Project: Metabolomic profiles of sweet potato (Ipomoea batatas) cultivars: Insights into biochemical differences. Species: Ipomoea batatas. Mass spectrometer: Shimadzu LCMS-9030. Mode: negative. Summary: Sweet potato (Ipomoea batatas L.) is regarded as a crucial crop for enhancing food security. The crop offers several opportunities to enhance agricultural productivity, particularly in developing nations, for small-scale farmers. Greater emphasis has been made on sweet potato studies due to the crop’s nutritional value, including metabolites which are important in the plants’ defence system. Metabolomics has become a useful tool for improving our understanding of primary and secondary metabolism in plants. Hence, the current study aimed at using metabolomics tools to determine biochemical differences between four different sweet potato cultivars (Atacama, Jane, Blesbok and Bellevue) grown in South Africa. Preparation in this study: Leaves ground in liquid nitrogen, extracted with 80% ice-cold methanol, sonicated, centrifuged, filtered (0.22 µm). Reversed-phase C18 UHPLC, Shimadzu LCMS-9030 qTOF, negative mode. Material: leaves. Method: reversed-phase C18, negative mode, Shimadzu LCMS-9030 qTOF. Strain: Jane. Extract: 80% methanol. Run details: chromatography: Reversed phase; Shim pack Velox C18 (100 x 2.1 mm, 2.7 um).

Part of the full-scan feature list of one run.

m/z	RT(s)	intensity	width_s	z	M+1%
588.179	469	2.4e3	22	-	-
653.303	469	2.3e3	6	1	37
450.068	469	1.8e3	12	-	-
449.544	469	1.7e3	14	-	-
449.489	469	1.2e3	9	-	-
572.118	469	1.1e3	9	-	-
445.888	469	1.1e3	4	-	-
964.388	469	1.0e3	4	-	-
985.483	469	1.8e3	16	-	-
551.182	469	1.2e3	5	-	-
541.139	469	1.1e3	17	-	-
595.400	469	1.1e3	3	-	-
548.411	469	9.8e2	7	-	-
449.368	469	1.7e3	3	-	-
786.417	469	1.0e3	7	1	60
574.115	469	9.8e2	8	-	-
374.133	469	3.5e3	6	1	33
615.166	469	2.0e3	13	-	-
445.194	469	1.4e3	2	-	-
449.976	469	1.4e3	6	-	-
356.162	469	1.3e3	4	-	-
445.037	469	1.1e3	2	-	-
184.981	469	1.1e3	3	-	-
449.935	469	1.1e3	10	-	-
577.209	469	1.0e3	6	-	-
451.054	469	1.0e3	19	-	-
449.120	470	3.4e3	11	-	-
355.159	470	3.2e3	4	-	-
978.436	470	2.6e3	8	-	-
449.022	470	2.3e3	13	-	-
421.783	470	1.3e3	2	-	-
451.257	470	1.2e3	14	-	-
917.667	470	1.0e3	4	-	-
448.646	470	3.7e3	20	2	53
449.597	470	2.9e3	11	-	-
448.887	470	2.7e3	12	-	-
587.171	470	2.3e3	17	-	-
448.991	470	2.0e3	13	-	-
445.560	470	1.4e3	4	-	-
421.810	470	1.1e3	3	-	-
445.147	470	1.1e3	4	-	-
451.021	470	1.0e3	7	-	-
992.413	470	9.7e2	1	-	-
594.397	470	1.7e3	5	-	-
421.562	470	1.7e3	2	-	-
578.220	470	1.7e3	10	-	-
952.422	470	1.7e3	8	-	-
546.233	470	1.5e3	16	-	-
548.102	470	1.4e3	4	1	40
589.183	470	1.2e3	6	-	-
403.165	470	9.7e2	8	-	-
448.823	470	3.3e3	12	1	36
449.194	470	2.8e3	11	-	-
449.056	470	2.3e3	13	3	75
449.742	470	1.9e3	11	-	-
384.161	470	1.4e3	9	-	-
979.440	470	1.4e3	10	-	-
564.165	470	1.3e3	8	-	-
895.657	470	1.2e3	2	1	75
548.770	470	9.9e2	5	3	54
550.183	471	2.6e3	12	-	-
421.587	471	1.6e3	2	-	-
422.014	471	1.3e3	10	-	-
584.231	471	1.3e3	17	-	-
446.183	471	1.1e3	2	-	-
449.862	471	1.1e3	9	-	-
617.166	471	1.1e3	10	-	-
444.844	471	1.1e3	3	-	-
895.702	471	1.0e3	6	-	-
505.211	471	2.6e3	25	-	-
517.246	471	1.8e3	20	-	-
445.510	471	1.5e3	3	-	-
450.035	471	1.4e3	12	-	-
376.130	471	1.4e3	6	-	-
421.760	471	1.3e3	2	-	-
445.365	471	1.3e3	3	-	-
422.060	471	1.2e3	2	-	-
450.591	471	1.1e3	15	-	-
608.095	471	1.1e3	11	-	-
895.673	471	2.0e3	1	-	-
422.389	471	1.4e3	3	-	-
869.646	471	1.3e3	1	-	-
450.171	471	1.2e3	12	-	-
445.011	471	1.0e3	2	-	-
447.944	471	3.3e3	12	2	57
445.204	471	1.4e3	2	-	-
449.567	472	1.7e3	11	-	-
991.408	472	1.5e3	8	1	49
445.579	472	1.3e3	3	2	84
449.779	472	1.3e3	11	-	-
416.258	472	1.3e3	9	-	-
444.912	472	1.1e3	3	-	-
445.906	472	1.0e3	1	-	-
280.237	472	3.1e3	13	-	-
898.522	472	1.9e3	10	-	-
421.804	472	1.5e3	3	3	82
563.172	472	1.4e3	14	-	-
445.417	472	1.1e3	2	-	-
448.487	472	2.5e3	11	-	-
449.368	472	1.4e3	3	-	-
449.758	472	1.1e3	4	-	-
450.470	472	1.1e3	12	-	-
422.334	472	2.0e3	3	-	-
422.043	472	1.8e3	2	-	-
953.427	472	1.2e3	8	-	-
445.364	472	1.1e3	2	-	-
445.114	472	9.6e2	3	-	-
449.631	472	2.4e3	19	-	-
569.155	472	1.9e3	10	-	-
519.168	472	1.7e3	9	-	-
450.519	472	1.1e3	5	-	-
548.095	472	9.6e2	3	-	-
445.710	472	9.4e2	1	-	-
509.289	473	1.3e3	9	-	-
480.301	473	1.1e3	13	-	-
964.391	473	1.0e3	7	-	-
523.165	473	3.5e3	10	-	-
421.776	473	1.8e3	3	-	-
448.468	473	1.8e3	13	-	-
421.929	473	1.3e3	2	-	-
610.092	473	1.1e3	12	-	-
450.565	473	1.0e3	11	-	-
422.184	473	1.5e3	5	-	-
542.135	473	1.4e3	10	-	-
450.005	473	1.3e3	13	-	-
445.030	473	1.3e3	2	-	-
185.022	473	3.4e3	11	-	-
540.137	473	3.0e3	10	-	-
447.129	473	2.5e3	1	-	-
421.941	473	2.2e3	1	-	-
872.506	473	1.1e3	8	-	-
447.180	474	3.6e3	2	-	-
421.538	474	1.3e3	3	-	-
445.192	474	9.6e2	2	-	-
448.939	474	2.1e3	5	-	-
421.860	474	2.0e3	2	-	-
448.915	474	2.1e3	13	-	-
421.854	474	2.0e3	2	-	-
422.175	474	1.5e3	4	-	-
421.597	474	1.5e3	2	-	-
959.467	474	1.2e3	20	-	-
920.504	474	1.0e3	13	-	-
422.337	474	2.3e3	3	-	-
445.383	474	1.3e3	4	-	-
421.729	474	1.2e3	4	-	-
184.979	474	1.1e3	4	-	-
445.393	475	1.6e3	3	-	-
450.500	475	1.1e3	11	-	-
845.489	475	1.1e3	6	-	-
521.283	475	1.0e3	2	-	-
515.365	475	1.0e3	2	-	-
421.706	475	2.3e3	3	2	31
447.071	475	1.2e3	3	-	-
447.129	475	1.3e3	2	-	-
421.971	475	1.2e3	7	-	-
421.505	475	1.3e3	10	3	89
589.151	475	9.9e2	13	-	-
421.614	476	1.4e3	1	-	-
421.429	476	1.0e3	9	-	-
421.577	476	2.1e3	4	-	-
551.178	476	1.2e3	10	-	-
421.880	476	1.2e3	2	-	-
421.567	476	1.8e3	2	3	95
421.746	476	1.5e3	7	-	-
445.314	476	1.1e3	1	-	-
422.182	476	9.8e2	1	-	-
447.621	477	2.4e3	3	-	-
422.089	477	1.2e3	5	-	-
448.133	477	1.4e3	1	-	-
421.779	477	2.2e3	1	-	-
601.187	477	2.6e3	18	-	-
421.915	477	1.4e3	2	-	-
447.761	478	2.3e3	3	-	-
519.214	478	2.0e3	25	-	-
422.141	478	1.4e3	3	-	-
449.370	478	1.2e3	1	-	-
421.619	478	1.3e3	3	-	-
400.149	478	1.2e3	3	-	-
421.555	478	1.1e3	1	-	-
184.983	478	9.5e2	4	-	-
421.359	478	2.2e3	2	-	-
447.840	478	2.0e3	2	-	-
421.756	478	1.2e3	2	-	-
421.878	479	1.2e3	2	-	-
429.180	479	1.1e3	8	-	-
421.852	479	1.2e3	2	-	-
410.178	479	1.0e3	4	-	-
381.174	479	1.4e3	5	-	-
515.363	479	1.3e3	2	-	-
589.182	479	1.0e3	6	-	-
381.232	480	1.3e3	8	-	-
576.178	480	1.2e3	17	-	-
447.638	481	3.2e3	19	-	-
421.595	481	1.8e3	8	-	-
421.901	481	1.5e3	1	-	-
489.280	481	1.1e3	4	-	-
447.621	481	2.5e3	3	-	-
449.602	481	2.0e3	3	-	-
422.849	481	1.6e3	3	-	-
449.368	481	1.4e3	4	-	-
